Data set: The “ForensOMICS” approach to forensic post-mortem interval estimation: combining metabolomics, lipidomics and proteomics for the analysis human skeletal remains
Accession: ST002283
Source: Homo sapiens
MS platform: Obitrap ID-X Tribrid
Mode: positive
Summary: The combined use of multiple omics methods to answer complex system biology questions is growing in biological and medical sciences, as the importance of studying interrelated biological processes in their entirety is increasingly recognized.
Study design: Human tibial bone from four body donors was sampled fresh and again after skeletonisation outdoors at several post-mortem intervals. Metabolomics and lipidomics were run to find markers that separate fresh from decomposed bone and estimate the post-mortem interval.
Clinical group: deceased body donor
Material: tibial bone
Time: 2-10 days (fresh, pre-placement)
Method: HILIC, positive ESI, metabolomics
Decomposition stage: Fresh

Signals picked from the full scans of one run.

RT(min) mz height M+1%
1.86 732.5098 1.7e5 -
1.86 100.5206 1.6e5 -
1.86 312.2237 1.6e5 -
1.86 100.6339 1.5e5 -
1.86 101.0592 1.5e5 -
1.86 777.0345 1.5e5 -
1.86 115.1965 1.4e5 -
1.86 269.2100 1.3e5 -
1.86 100.6322 1.3e5 -
1.86 110.4158 1.3e5 -
1.86 105.5242 1.3e5 -
1.86 103.9551 9.0e4 -
1.87 275.1993 2.6e5 -
1.87 460.2924 2.3e5 -
1.87 342.2629 2.1e5 -
1.87 498.3795 2.0e5 -
1.88 705.5113 2.9e5 -
1.88 727.5244 1.8e5 -
1.89 149.0226 9.2e4 -
1.91 207.1582 3.1e5 -
1.91 519.0404 3.1e5 -
1.91 642.3830 2.0e5 -
1.91 659.4107 1.7e5 -
1.91 609.9357 9.1e4 -
1.91 137.3525 6.4e4 -
1.93 629.9702 3.6e5 -
1.93 628.3676 2.9e5 -
1.93 148.3621 2.8e5 -
1.93 432.2789 2.5e5 -
1.93 291.1942 2.4e5 -
1.93 142.8557 2.1e5 -
1.93 124.9797 2.0e5 -
1.93 142.8585 1.9e5 -
1.93 647.4707 1.6e5 -
1.93 137.3552 1.3e5 -
1.93 112.0819 1.0e5 -
1.94 543.8401 3.1e5 -
1.95 586.4315 2.6e5 -
1.95 613.1393 1.4e5 -
1.97 199.1798 2.5e5 -
1.98 565.8533 2.1e5 -
1.98 159.3656 1.2e5 -
1.98 494.8110 1.2e5 -
1.99 843.5799 3.4e5 151
1.99 309.2260 3.4e5 -
1.99 159.3690 1.3e5 -
2.00 924.1370 3.2e5 -
2.00 597.7495 2.8e5 -
2.00 866.0933 2.7e5 -
2.00 945.6477 2.5e5 -
2.00 651.1185 2.3e5 -
2.00 164.9942 1.2e5 -
2.01 587.3644 3.3e5 -
2.01 442.3364 3.0e5 -
2.01 612.4247 2.8e5 88
2.01 227.1634 2.6e5 -
2.01 680.4820 2.5e5 -
2.01 658.4718 2.5e5 -
2.01 170.5012 2.3e5 -
2.01 170.4973 2.3e5 -
2.01 170.3759 2.1e5 -
2.03 718.0213 3.3e5 -
2.03 920.5559 2.2e5 -
2.04 761.5448 3.3e5 -
2.04 469.2941 3.2e5 72
2.04 658.9650 3.1e5 -
2.04 783.5596 3.6e5 86
2.04 181.5081 3.4e5 -
2.05 114.0908 5.7e4 -
2.06 739.0185 3.1e5 -
2.06 513.3201 2.6e5 -
2.06 513.6997 2.3e5 -
2.06 337.2359 1.7e5 -
2.06 632.4504 1.5e5 -
2.06 186.8858 1.4e5 -
2.06 768.0443 1.2e5 -
2.07 725.0031 3.6e5 -
2.07 702.9909 2.8e5 -
2.07 654.4641 2.3e5 -
2.07 199.1069 1.1e5 -
2.08 761.0297 2.6e5 -
2.08 215.9775 1.3e5 -
2.08 283.1741 9.2e4 -
2.10 535.3331 2.8e5 -
2.10 266.1721 1.1e5 -
2.11 579.3595 2.3e5 71
2.12 742.5159 2.2e5 -
2.12 578.9183 2.1e5 -
2.12 557.8479 1.6e5 -
2.14 374.2894 3.3e5 -
2.14 193.1427 3.3e5 -
2.14 728.4408 3.2e5 -
2.14 301.2150 3.1e5 -
2.14 904.6888 2.7e5 -
2.14 600.4288 2.7e5 79
2.14 556.4031 2.4e5 -
2.14 805.5703 2.4e5 -
2.15 331.2467 3.0e5 -
2.15 562.7268 2.8e5 -
2.15 313.2360 2.3e5 -
2.15 333.2045 2.1e5 -
2.15 238.0919 1.6e5 -
2.15 515.0279 1.4e5 -
2.16 439.2759 2.5e5 -
2.16 277.2151 2.3e5 -
2.16 337.2359 2.3e5 -
2.16 894.1267 2.3e5 -
2.16 400.3049 2.2e5 -
2.16 695.1452 1.9e5 -
2.16 577.3969 1.8e5 -
2.16 433.2805 1.8e5 -
2.16 904.1298 1.7e5 -
2.16 291.1946 1.7e5 -
2.16 544.7144 1.5e5 -
2.16 388.2685 1.4e5 -
2.16 376.3048 1.3e5 -
2.16 416.2995 1.0e5 -
2.17 601.4158 2.9e5 -
2.17 214.1429 2.2e5 -
2.17 349.1989 2.1e5 -
2.17 616.0911 2.0e5 -
2.17 616.7674 1.2e5 -
2.18 407.2031 1.3e5 -
2.19 351.2139 3.3e5 -
2.19 587.0780 2.7e5 -
2.19 391.2086 2.4e5 -
2.19 483.3023 2.3e5 -
2.19 173.1165 2.3e5 -
2.19 198.1481 1.7e5 -
2.19 275.1994 1.6e5 -
2.19 395.2402 1.6e5 -
2.19 663.4493 1.5e5 -
2.19 268.1740 1.5e5 -
2.19 103.9550 1.0e5 -
2.19 375.2125 1.0e5 -
2.20 335.2203 3.3e5 -
2.20 808.0538 2.8e5 -
2.20 274.1638 2.6e5 -
2.20 889.6124 2.4e5 -
2.20 860.6638 2.1e5 -
2.20 535.8996 2.0e5 -
2.20 513.8866 2.0e5 -
2.20 239.1379 1.8e5 -
2.20 344.2087 1.7e5 -
2.20 530.0388 1.7e5 -
2.20 616.4286 1.5e5 -
2.20 363.2011 1.5e5 -
2.20 630.4404 1.5e5 -
2.20 265.1454 1.3e5 -
2.20 317.2098 1.3e5 -
2.20 829.5665 1.2e5 59
2.20 631.1073 1.0e5 -
2.20 944.6506 7.9e4 -
2.20 102.6816 7.3e4 -
2.20 393.2099 6.8e4 -
2.20 147.1010 6.3e4 -
2.21 340.3565 3.2e5 -
2.21 229.1173 2.7e5 -
2.21 103.0748 1.5e5 -
2.21 559.3892 1.3e5 -
2.21 384.2223 8.0e4 -
2.22 253.1636 2.5e5 -
2.22 165.1114 1.7e5 -
2.22 133.0853 1.0e5 -
2.22 552.3498 5.9e4 -
2.23 709.4433 7.5e4 -
2.23 631.7782 6.0e4 -
2.23 925.6418 3.5e5 -
2.23 393.1911 2.1e5 -
2.23 314.2161 2.0e5 -
2.23 437.2165 1.7e5 -
2.23 261.1256 1.3e5 -
2.23 684.5595 1.2e5 -
2.23 645.7838 1.0e5 -
2.23 851.5786 9.1e4 -
2.23 428.2480 8.6e4 -
2.23 570.4553 8.3e4 -
2.24 342.3720 3.1e5 26
2.24 284.3300 2.8e5 -
2.24 688.9829 1.5e5 -
2.24 395.3039 1.3e5 -
2.24 297.1897 9.7e4 -
2.24 292.1258 7.6e4 -
2.24 606.7484 6.6e4 -
2.25 186.1116 2.2e5 -
2.25 572.4298 2.1e5 -
2.25 710.9959 2.1e5 -
2.25 508.3234 2.1e5 -
2.25 674.4648 1.7e5 -
2.25 491.8741 1.7e5 -
2.25 314.1696 1.4e5 -
2.25 505.3155 1.3e5 -
2.25 203.0806 1.2e5 -
2.25 558.4148 1.1e5 -
2.25 217.1060 1.1e5 -
2.25 527.3282 9.9e4 -
2.25 243.1329 9.5e4 -
2.25 167.1171 9.2e4 -
2.25 140.0699 8.6e4 -
2.25 200.1272 8.6e4 -
